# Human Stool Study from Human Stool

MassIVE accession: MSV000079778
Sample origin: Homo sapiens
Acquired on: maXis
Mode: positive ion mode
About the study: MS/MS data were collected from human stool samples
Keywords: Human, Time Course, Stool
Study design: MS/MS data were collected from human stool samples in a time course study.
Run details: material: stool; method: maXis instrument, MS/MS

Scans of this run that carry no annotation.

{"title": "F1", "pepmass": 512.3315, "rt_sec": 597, "MZ": [109.0993,119.0854,121.0991,133.0970,135.1153,136.0382,137.1255,147.1142,149.1302,163.1463,177.1259,189.1647,191.1379,201.1611,208.0575,236.0877,245.1898,264.1170,304.1479,318.1628,323.2710,330.1614,341.2811,342.2889,346.1960,494.3239,495.3244,512.3301], "height": [24,18,29,17,36,35,17,20,48,22,51,18,34,28,17,48,18,26,20,23,28,30,42,20,22,88,28,100]}

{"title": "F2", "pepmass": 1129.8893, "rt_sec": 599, "MZ": [135.1148,137.1311,149.1314,163.1460,169.1206,177.1619,195.1365,205.1921,209.1509,223.1659,231.2081,235.1660,237.1823,245.2244,249.1826,263.1977,277.2130,323.2690,341.2804,342.2840,359.2918,360.2946,361.2993], "height": [3,2,3,3,3,3,4,3,2,4,3,2,3,3,3,3,2,6,15,4,100,27,3]}

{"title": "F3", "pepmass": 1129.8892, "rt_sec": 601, "MZ": [135.1154,149.1311,163.1464,169.1194,177.1617,191.1775,195.1358,209.1508,223.1667,237.1814,245.2239,249.1824,263.1970,277.2127,323.2706,341.2797,342.2849,359.2917,360.2949,361.2982], "height": [2,4,4,4,4,2,4,3,3,3,3,4,3,2,5,15,5,100,27,4]}

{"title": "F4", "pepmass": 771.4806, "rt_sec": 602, "MZ": [94.0253,121.1016,139.0761,149.1307,181.1177,182.1329,198.1307,225.1674,235.1708,247.2028,285.2067,335.2380,336.2098,341.2777,359.2919,362.2683,394.3230,399.2845,400.2799,403.2183,415.2400,495.3317,571.3378,650.4376,693.4461,739.3926,756.5341,771.4788], "height": [3,3,3,3,2,3,3,2,4,3,3,4,3,4,8,2,4,34,3,3,3,3,3,3,2,3,3,100]}

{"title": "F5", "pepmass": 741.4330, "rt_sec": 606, "MZ": [119.0648,121.0981,123.1156,225.1400,263.1956,292.2386,307.2251,319.2192,331.2466,341.2701,349.2032,351.1590,352.1740,355.2729,359.2917,369.1708,371.1946,373.2194,383.0526,443.2038,445.2466,445.2860,451.2747,502.5262,683.4288,705.5053,721.4392,741.4326], "height": [2,4,3,2,5,3,2,2,3,3,3,7,3,2,7,4,4,3,2,3,3,3,2,2,3,3,2,100]}

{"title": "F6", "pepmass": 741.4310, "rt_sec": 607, "MZ": [89.9476,135.1164,150.0512,163.1474,235.1600,293.1773,315.1667,319.2213,334.1580,345.1957,351.1581,353.1597,355.1403,356.1635,359.2920,370.2378,371.2061,381.2249,403.1744,406.6863,433.2547,445.2525,445.2819,684.4255,707.5770,737.4049,738.5033,741.4315], "height": [2,2,2,4,2,2,2,2,3,2,3,3,2,2,2,2,2,2,2,2,3,2,2,2,2,2,2,100]}

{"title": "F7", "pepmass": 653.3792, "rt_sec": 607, "MZ": [147.1188,149.1292,199.1468,203.0885,277.2054,279.2233,288.1145,298.2018,301.1461,319.2204,341.2885,343.1406,345.2305,351.1619,353.2703,357.2302,358.1122,359.1275,359.2320,360.2093,361.2635,374.2685,375.2499,377.1775,451.2700,595.3741,596.3705,653.3820], "height": [4,3,3,2,2,4,2,3,2,11,2,2,3,3,2,2,2,2,3,3,3,3,4,2,2,6,4,100]}

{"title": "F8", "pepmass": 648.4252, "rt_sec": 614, "MZ": [103.0381,133.0827,147.0610,165.0921,165.1312,175.0931,207.1236,209.1093,221.1552,235.1154,247.2043,276.0904,291.2318,292.2333,319.2200,320.2251,327.2227,333.2292,339.1965,351.1493,351.2469,352.2471,352.2775,353.2625,354.2716,369.1700,453.7780,648.4210], "height": [41,10,15,9,9,15,15,14,9,21,30,9,33,10,100,10,13,10,9,9,47,10,10,24,12,10,17,12]}

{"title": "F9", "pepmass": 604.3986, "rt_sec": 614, "MZ": [103.0370,121.0654,131.0693,133.0818,135.1121,147.0762,149.0948,161.0948,165.0909,173.1271,175.0955,191.0896,207.1178,209.1150,218.1523,219.1524,233.2224,235.1174,247.2038,291.2257,292.2321,301.1365,307.2192,319.2197,325.2009,327.1949,327.2231,567.2385], "height": [80,54,34,31,37,27,33,22,34,22,45,27,49,26,30,24,22,28,73,100,24,24,30,39,22,36,92,25]}

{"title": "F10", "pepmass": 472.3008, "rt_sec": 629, "MZ": [104.0489,107.0863,121.0963,132.0459,134.0586,135.1162,140.0648,153.0404,160.0385,165.0888,177.0863,178.0475,179.0519,196.0587,197.0608,217.1182,220.0574,242.1138,274.1378,339.2210,340.2353,354.2413,357.2252,372.2548,373.2522,454.2866,470.3289,472.3011], "height": [4,5,4,5,15,4,4,7,35,12,3,64,10,100,21,4,8,4,3,7,4,7,4,16,6,9,5,35]}

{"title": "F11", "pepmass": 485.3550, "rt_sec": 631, "MZ": [91.0501,121.0647,167.1142,176.1471,176.9579,187.0752,188.0693,193.1651,202.1152,227.0889,229.1926,232.0596,250.0707,251.0890,258.0023,259.0987,300.2270,321.2720,322.2793,333.1984,339.2193,340.2170,352.2154,357.2265,391.3014,441.3269,483.3154,485.3549], "height": [3,2,2,2,2,3,3,2,4,3,3,2,3,4,2,3,2,23,8,2,4,3,2,3,3,2,3,100]}

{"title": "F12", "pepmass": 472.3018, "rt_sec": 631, "MZ": [134.0590,135.0282,147.1186,148.0378,153.0421,160.0372,161.0420,163.1480,165.0865,178.0481,179.0514,181.0508,196.0584,197.0615,220.0552,238.0717,255.1273,260.1237,321.2072,339.2196,340.2108,354.2343,355.2348,357.2288,372.2501,412.2787,470.3292,472.2993], "height": [10,4,4,3,7,24,3,3,7,40,11,3,100,17,6,3,3,3,5,5,3,8,4,5,6,4,4,22]}

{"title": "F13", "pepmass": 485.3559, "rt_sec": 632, "MZ": [130.0501,137.0931,186.0613,188.0724,189.1254,195.1816,206.1281,243.2020,251.1284,251.1615,255.1338,261.0542,273.2258,321.2035,321.2740,321.3166,322.2767,323.2893,339.2173,340.2333,357.2318,411.3216,423.3410,429.2632,467.3627,482.3572,483.2999,485.3560], "height": [2,2,2,3,2,2,2,2,2,2,2,2,2,2,21,2,3,2,3,2,2,2,2,2,2,2,2,100]}

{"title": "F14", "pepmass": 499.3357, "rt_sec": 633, "MZ": [109.0286,121.0993,123.0363,133.1041,137.0558,137.0954,137.1337,159.0879,161.1316,163.1449,171.1235,175.0067,177.1114,179.0664,181.1338,198.1873,248.2185,271.1609,291.2305,319.2808,335.2435,412.6934,447.3944,479.3421,481.3279,482.3314,497.3479,499.3330], "height": [11,14,11,11,11,11,11,11,11,11,13,12,11,15,12,13,11,11,11,15,13,11,12,13,21,11,24,100]}

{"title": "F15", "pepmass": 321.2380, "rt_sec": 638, "MZ": [91.0557,93.0672,95.0464,95.0839,105.0673,107.0854,109.0986,113.0589,114.0631,117.0676,121.1011,128.0625,133.1011,135.1143,137.1305,139.0758,145.0995,147.1157,149.1306,161.1249,163.1458,171.1153,173.1306,189.1672,201.1609,287.2365,305.2427,321.2359], "height": [21,23,37,37,38,36,28,100,20,24,35,16,26,41,16,16,32,28,15,19,17,18,17,19,23,23,20,61]}

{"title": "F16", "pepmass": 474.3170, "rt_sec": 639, "MZ": [132.0435,134.0583,135.0306,144.0530,153.0401,160.0372,161.0410,165.0906,178.0484,179.0513,196.0586,197.0612,198.0640,372.2463,472.3018], "height": [9,11,4,2,7,34,5,4,53,4,100,9,3,2,2]}

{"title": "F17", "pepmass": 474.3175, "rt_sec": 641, "MZ": [104.0489,132.0426,134.0584,135.0286,153.0421,160.0378,161.0403,165.0895,178.0483,179.0517,196.0585,197.0620,372.2531,472.3044], "height": [2,9,8,3,5,29,4,2,60,5,100,10,2,3]}

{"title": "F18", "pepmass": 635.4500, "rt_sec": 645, "MZ": [109.1016,121.1009,133.0955,141.1223,175.1411,220.1989,281.2455,299.2560,305.2875,321.2366,322.2387,323.2876,327.2295,328.2293,335.1248,335.2493,336.2548,337.1494,337.2060,337.2758,338.2029,355.2123,356.2187,357.2119,373.2224,374.2252,375.2302,635.4498], "height": [7,6,6,12,8,6,13,21,6,100,27,6,12,8,8,8,6,7,36,8,11,55,14,6,26,8,8,16]}

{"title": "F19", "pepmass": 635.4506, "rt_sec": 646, "MZ": [133.0953,147.1149,252.0542,281.2423,289.2059,291.1664,299.2574,301.1306,321.2363,322.2387,323.2407,327.2264,328.2355,335.1257,335.2544,336.1237,336.2558,337.1294,337.2054,337.2697,338.2747,339.1920,355.2130,356.2173,357.2170,373.2251,374.2204,635.4453], "height": [7,7,7,10,10,7,23,9,100,35,7,16,10,8,8,10,7,9,23,17,7,18,76,19,9,41,20,24]}

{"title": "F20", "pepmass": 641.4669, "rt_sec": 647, "MZ": [93.0699,109.1003,121.0990,133.0980,141.1272,147.1154,149.1296,161.1312,205.1901,245.2206,253.2529,263.2382,281.2455,287.2691,288.2697,299.2558,300.2614,305.2758,321.2366,323.2923,327.2298,341.2026,343.2195,344.2263,345.2032,345.2337,346.2117,349.2793], "height": [6,6,8,6,17,6,6,6,6,10,12,13,22,6,6,31,13,9,13,14,6,11,100,30,8,8,6,5]}

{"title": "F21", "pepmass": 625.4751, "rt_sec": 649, "MZ": [321.2375,322.2442,323.2411,325.2110,327.2267,328.2311,329.2343,475.9916,622.0273,623.0247], "height": [19,5,5,7,100,25,6,2,10,6]}

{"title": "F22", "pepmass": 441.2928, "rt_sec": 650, "MZ": [63.0354,97.0288,118.1362,133.1040,135.1160,137.0950,140.0635,142.9448,147.1153,165.0894,172.1314,177.0480,177.1273,179.0043,179.1383,191.1063,203.1821,207.1700,217.1564,217.1916,237.1229,290.0343,337.1810,373.2197,375.2346,422.2684,439.2746,441.2948], "height": [11,11,10,15,11,21,20,11,11,100,13,11,13,11,12,16,18,11,11,13,11,14,15,22,12,11,16,66]}

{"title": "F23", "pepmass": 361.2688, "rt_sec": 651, "MZ": [89.0113,91.0596,98.9736,109.0996,141.1255,145.1013,148.1140,149.1372,153.0913,160.0723,165.0879,166.1111,185.0013,190.1218,197.0802,198.1237,199.1239,200.1195,203.1765,205.1590,210.1400,253.2544,321.2277,338.2061,355.2090,358.7533,359.2633,361.2682], "height": [8,8,10,9,8,9,11,8,8,10,8,8,8,10,10,24,9,8,9,8,10,8,17,13,9,9,11,100]}

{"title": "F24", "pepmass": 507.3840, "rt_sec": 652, "MZ": [95.0458,98.9737,131.0840,136.1173,177.1105,185.1211,189.1209,198.1243,207.1333,209.1241,231.1332,251.2813,254.1569,275.1261,282.1670,311.2260,321.2339,336.2047,336.3894,337.1982,338.2018,355.2139,356.2147,358.2591,358.7621,373.2231,377.2374,505.3403], "height": [12,27,11,20,16,15,42,44,12,12,13,11,12,18,12,14,24,13,17,40,15,100,12,31,21,25,21,21]}

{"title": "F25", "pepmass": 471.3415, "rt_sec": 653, "MZ": [82.0691,106.0696,132.0426,134.0586,135.0313,136.0641,137.0979,143.0900,150.0506,153.0423,160.0375,161.0410,178.0483,178.0783,179.0564,196.0585,197.0620,201.1644,206.1084,225.0510,252.1331,321.2787,349.0368,351.2275,368.0997,398.3253,442.3221,471.3401], "height": [4,4,13,16,8,4,4,4,5,9,35,6,57,7,6,100,10,5,4,5,4,25,4,4,4,4,5,87]}

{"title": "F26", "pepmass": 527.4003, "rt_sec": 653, "MZ": [98.9750,109.0997,128.9825,159.1089,168.1146,177.1211,189.1208,191.1134,191.1869,198.1255,199.1215,203.1710,207.1320,223.0457,236.0943,321.2726,335.2239,358.2623,358.7615,359.2657,359.7770,360.2648,360.7590,377.2321,378.2321,385.2467,397.2462,417.3346], "height": [25,10,8,12,13,13,44,12,9,93,15,9,14,10,10,13,18,100,31,14,12,14,9,19,15,9,9,11]}

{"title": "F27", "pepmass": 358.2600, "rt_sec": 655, "MZ": [98.9738,107.0849,109.1002,111.1163,119.0882,121.0993,123.1150,133.0979,135.1151,149.1324,153.0909,161.1367,163.1397,165.1596,168.1154,173.1304,177.1220,178.1103,183.1783,186.1279,189.1204,198.1254,207.1340,207.2113,245.2276,263.2269,321.2792,356.2686], "height": [70,20,20,19,18,28,18,26,25,19,17,21,17,22,62,21,34,16,16,15,74,100,22,15,16,19,40,18]}

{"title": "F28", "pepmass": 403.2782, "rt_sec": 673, "MZ": [108.0534,123.0782,139.0791,146.1041,150.0666,151.0735,152.0779,157.0966,175.1132,176.0809,177.0924,187.1110,189.0847,190.0919,191.1061,192.1051,205.1202,219.1296,236.0639,288.1996,297.2456,301.1376,344.2609,386.2783], "height": [2,5,2,2,4,100,10,4,2,3,5,4,2,3,14,3,6,3,2,2,2,3,3,3]}

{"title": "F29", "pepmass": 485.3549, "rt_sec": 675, "MZ": [91.9458,132.9887,147.1150,159.0957,177.1634,189.1613,201.1222,234.1620,235.2157,242.0477,253.1316,255.2232,257.1066,265.1268,276.9496,280.1677,321.2847,328.2263,332.9319,379.2660,383.1159,434.1914,443.3054,443.3422,465.4212,482.3524,483.3415,485.3576], "height": [8,8,10,9,8,14,10,8,11,8,9,8,9,9,9,8,15,10,10,10,9,9,8,9,8,13,8,100]}

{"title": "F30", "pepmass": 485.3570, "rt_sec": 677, "MZ": [107.0812,109.0309,123.1114,138.0795,149.0986,153.9283,155.0079,165.0958,167.0811,171.0224,178.0494,190.9095,213.0984,217.1910,218.1156,223.1763,303.1713,321.2727,353.2048,355.2961,405.1933,457.1601,466.1803,469.3186,478.1140,482.3736,483.3399,485.3563], "height": [7,7,6,6,6,8,6,6,6,7,10,7,6,7,7,6,7,9,6,6,6,7,7,6,6,7,12,100]}

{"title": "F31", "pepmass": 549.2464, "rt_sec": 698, "MZ": [92.9282,131.0862,135.1156,136.0411,146.1187,167.0145,253.9325,273.1554,293.2327,301.1414,419.1829,420.2314,433.2068,441.2615,450.2461,451.2908,452.3622,478.3101,493.2486,494.2479,495.2628,503.2366,521.2514,522.2625,523.2640,524.2673,546.3881,549.2452], "height": [13,13,14,14,14,14,14,14,13,13,18,19,16,16,16,15,16,13,51,17,24,15,43,24,62,23,34,100]}

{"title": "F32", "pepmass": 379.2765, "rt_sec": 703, "MZ": [95.0486,95.0858,108.0483,109.0497,110.0614,113.0596,114.0820,124.1171,131.0816,136.0384,141.9653,158.9865,160.0299,171.1214,199.0249,206.0573,212.2435,213.0435,242.0725,248.1114,262.1493,281.1752,284.1211,305.3088,323.1899,360.2435,361.2566,363.1781], "height": [12,14,15,13,19,14,15,12,12,100,13,14,12,12,19,15,12,15,13,14,12,12,18,12,14,23,20,12]}

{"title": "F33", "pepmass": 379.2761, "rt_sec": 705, "MZ": [105.0681,108.0429,113.0566,123.1139,129.0934,135.1145,136.0386,137.0417,152.1556,154.0486,162.0075,165.0885,199.0319,202.0934,215.1815,232.1228,234.0959,234.1228,245.0757,248.1228,276.1633,289.1253,299.0721,299.1855,305.1979,339.2291,360.2444,379.2745], "height": [15,24,25,15,13,12,100,20,11,23,12,13,13,13,19,16,12,12,13,27,16,14,13,13,13,13,35,14]}

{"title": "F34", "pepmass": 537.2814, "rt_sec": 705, "MZ": [95.0829,161.0778,201.1563,203.0695,203.1063,257.1866,263.1920,266.0796,333.2878,337.0506,361.2603,389.1942,407.2424,418.0545,421.3041,422.2561,423.2301,437.2639,438.2690,447.3581,494.2715,509.2832,509.3451,510.2849,521.2109,522.2618,535.3107,537.2788], "height": [8,7,7,8,7,10,10,8,8,9,10,7,8,8,14,9,8,13,21,12,9,60,9,23,9,13,9,100]}

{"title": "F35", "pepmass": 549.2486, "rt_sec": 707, "MZ": [46.0633,140.1171,159.0559,170.9267,171.1277,212.9509,279.2125,291.2418,302.1810,321.6555,329.2253,331.0383,335.0504,379.3093,414.8138,431.1904,433.2000,455.1277,490.2386,496.2254,505.2608,511.0848,521.2481,522.2495,523.2703,524.2541,528.1096,549.2469], "height": [8,8,8,7,8,10,11,7,10,8,9,8,7,8,11,9,8,7,15,7,8,7,8,11,12,12,13,100]}

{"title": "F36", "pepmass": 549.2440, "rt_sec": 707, "MZ": [131.0681,151.9401,163.0949,165.0809,169.1021,220.9288,233.0597,238.1734,252.9172,255.1412,267.1899,312.0249,315.1542,315.9769,343.9503,360.3846,397.3464,421.2228,475.1990,490.2412,495.2652,509.2597,510.0902,521.2515,523.2680,528.2350,546.3880,549.2478], "height": [6,5,5,5,5,5,5,5,5,5,7,5,5,5,5,5,6,5,5,5,5,6,6,16,24,5,6,100]}

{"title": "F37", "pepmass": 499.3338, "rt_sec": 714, "MZ": [87.9105,117.0675,140.0654,155.0132,165.0528,184.9885,185.0101,203.0384,217.0430,225.1018,229.9897,233.1173,242.1718,245.1163,250.0486,256.8650,269.1396,283.1540,284.1013,300.1526,314.9883,339.2513,353.0301,366.2458,371.2116,497.3064,497.3544,499.3334], "height": [11,10,10,12,9,10,10,17,11,12,9,11,9,10,13,11,11,10,10,11,9,11,10,10,10,9,19,100]}

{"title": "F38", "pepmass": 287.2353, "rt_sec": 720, "MZ": [94.0757,105.0700,107.0834,119.0843,121.0981,129.0712,133.0967,135.0791,137.0926,147.0770,159.1152,161.0923,161.1270,163.1480,168.1004,171.1151,173.1007,175.1151,185.1344,187.1458,199.1449,201.1580,217.1560,229.1603,231.1773,269.2101,285.2204,287.2328], "height": [12,17,28,21,17,18,15,36,12,17,20,13,21,12,12,21,12,19,15,18,14,12,13,17,21,13,27,100]}

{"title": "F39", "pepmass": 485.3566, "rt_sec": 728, "MZ": [81.8802,93.0989,128.9422,131.9068,154.0840,160.0375,168.0334,177.1041,182.0639,189.0850,189.1708,215.1756,224.0685,225.1817,227.1946,277.0426,295.1729,331.2876,336.2482,387.0091,409.3523,442.2895,446.2950,448.2828,449.2835,466.3376,483.3408,485.3560], "height": [5,4,4,4,4,4,6,4,4,4,4,4,4,5,4,4,4,4,4,4,4,4,4,4,5,6,5,100]}

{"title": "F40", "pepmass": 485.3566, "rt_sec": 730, "MZ": [97.0624,99.0820,131.0748,138.0942,158.9680,161.0954,185.1343,187.0323,189.0221,213.1799,223.1588,229.1522,264.2733,271.2042,277.9796,298.0827,319.2639,321.1883,322.1813,374.0276,375.6940,379.1231,415.2223,426.2246,448.2926,467.3430,483.3352,485.3554], "height": [4,6,3,3,3,3,3,3,5,3,3,3,3,3,3,3,3,3,3,3,3,3,3,3,3,4,6,100]}

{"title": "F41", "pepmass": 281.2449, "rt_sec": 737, "MZ": [57.9624,105.0701,106.0647,107.0835,111.0745,121.0423,121.0982,121.8839,130.9997,132.9934,134.0953,134.1236,135.0999,149.0224,150.0245,165.0551,173.0902,183.1167,189.8751,196.1135,201.8841,207.0771,210.1273,217.1188,221.1559,228.2413,238.1392,240.2790], "height": [9,9,10,10,10,11,17,10,10,9,100,11,14,69,31,9,11,10,10,15,9,9,16,10,9,11,10,14]}

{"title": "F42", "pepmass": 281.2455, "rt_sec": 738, "MZ": [90.9745,93.0566,95.0866,106.0639,109.0969,123.1094,133.1057,134.0961,135.0967,135.1153,139.1070,148.1149,149.0213,149.1310,150.0256,152.9903,154.0740,157.8821,167.1430,170.0129,173.0196,190.9811,192.0704,192.8757,197.9746,210.1239,217.2009,229.0919], "height": [11,10,10,11,24,10,10,100,14,10,9,10,57,13,26,11,10,10,12,10,13,10,10,10,9,10,9,12]}

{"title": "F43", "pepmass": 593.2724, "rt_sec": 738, "MZ": [110.0900,119.0847,126.0959,155.0328,173.0954,184.0765,247.1398,309.2136,315.1924,336.2516,390.1003,401.3736,432.1792,456.7017,462.1125,466.2280,467.2845,501.3343,505.2319,533.2532,534.2585,535.2728,574.4116,575.2598,590.4047,591.2443,591.4565,593.2709], "height": [5,6,6,6,6,5,7,6,5,9,6,6,6,6,6,6,6,7,7,16,7,7,6,5,7,7,7,100]}

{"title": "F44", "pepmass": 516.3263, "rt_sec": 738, "MZ": [119.0905,132.0461,134.0591,134.9721,135.0368,137.0399,139.0765,148.1333,148.9774,160.0383,161.0382,178.0480,184.8773,185.0396,194.0799,196.0562,208.0996,209.1907,218.0865,238.0685,240.1065,275.0609,299.2884,341.0692,354.7497,374.2670,381.1499,409.4784], "height": [7,12,27,7,7,8,7,9,8,100,15,55,7,7,7,18,7,7,6,39,7,7,7,7,8,10,7,7]}

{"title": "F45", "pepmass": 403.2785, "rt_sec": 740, "MZ": [59.0052,107.8430,109.0602,111.1165,113.0590,120.0803,126.8919,126.9994,131.9548,137.0586,151.0738,163.0751,165.0852,177.0892,189.1290,191.1061,208.0883,248.9527,294.0163,306.9123,306.9715,335.2486,361.1621,364.9723,386.1376,392.2747,401.2904,403.2755], "height": [9,8,13,9,10,8,9,9,9,100,8,13,15,52,8,9,10,8,8,8,10,9,9,8,8,11,9,13]}

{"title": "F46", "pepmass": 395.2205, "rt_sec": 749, "MZ": [116.9724,130.9996,139.9996,140.9840,142.9995,155.0116,156.9803,158.9946,167.0326,169.0529,170.9930,173.0105,174.9888,175.9923,176.9863,184.9837,186.9815,187.0237,189.0030,191.0006,195.0655,199.0231,203.0203,313.1650,331.1758,333.1702,349.1858,367.1912], "height": [31,32,23,25,34,22,27,34,37,28,44,48,100,25,37,50,21,26,78,22,32,30,23,43,25,29,23,22]}

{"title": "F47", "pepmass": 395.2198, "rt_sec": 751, "MZ": [115.9657,130.9976,142.9978,152.9952,153.0194,156.9763,157.0177,158.9938,159.0300,167.0369,170.9939,173.0079,174.9895,176.9839,181.0493,184.9861,185.0113,187.0186,189.0047,198.9991,199.0224,203.0214,209.0825,271.1027,313.1666,331.1751,332.1847,333.1738], "height": [34,54,31,45,30,55,32,86,33,29,100,51,97,92,29,45,92,29,95,57,83,44,40,28,72,44,31,44]}

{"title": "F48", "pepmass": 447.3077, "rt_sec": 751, "MZ": [78.8952,111.1166,121.1063,122.0751,123.0795,132.0417,133.0647,135.0347,140.1122,149.0949,151.0743,152.0776,153.0853,161.0970,165.0918,166.0495,171.1138,173.0957,177.0908,191.1059,192.1088,216.1478,248.2476,320.0284,333.2372,374.2779,405.2338,445.3315], "height": [6,7,7,7,8,7,6,6,7,12,100,11,7,6,7,6,6,11,8,22,14,6,6,7,7,7,7,9]}

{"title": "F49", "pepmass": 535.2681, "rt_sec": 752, "MZ": [190.0019,215.0321,282.9565,286.9513,314.9816,321.0107,398.0862,413.0830,420.2334,422.1819,431.1023,433.2056,435.2498,436.2553,437.2698,447.2158,448.2193,461.2250,462.2282,463.2781,464.2878,506.2300,507.2723,508.2692,509.2919,520.2373,533.2493,535.2676], "height": [2,1,2,2,2,1,2,2,3,1,2,2,9,4,2,8,3,3,2,2,1,5,14,4,3,2,3,100]}

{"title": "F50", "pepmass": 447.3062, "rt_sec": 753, "MZ": [107.0806,132.0439,149.0956,150.0675,150.0981,151.0735,152.0781,153.0810,157.0891,159.0860,165.0936,167.0748,177.0860,191.1040,191.1379,192.1090,196.0581,201.1299,204.9491,261.2126,277.1420,304.0393,305.2918,331.2253,400.3243,401.3264,428.3305,429.1496], "height": [8,8,21,15,17,100,14,8,9,8,15,8,16,23,9,11,10,8,8,8,8,9,8,9,12,12,13,11]}

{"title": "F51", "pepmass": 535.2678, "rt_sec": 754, "MZ": [121.0998,215.0311,272.9327,283.1856,284.9546,310.9961,323.9734,377.0678,395.0741,423.2733,433.1996,434.2411,435.2526,436.2592,447.2146,448.2193,448.2706,461.2239,463.2790,506.2255,507.2715,508.2756,509.2864,510.2932,517.2656,520.2491,533.2492,535.2676], "height": [2,2,2,2,2,2,2,2,2,2,3,4,6,2,6,2,2,2,4,3,14,5,4,2,2,2,2,100]}
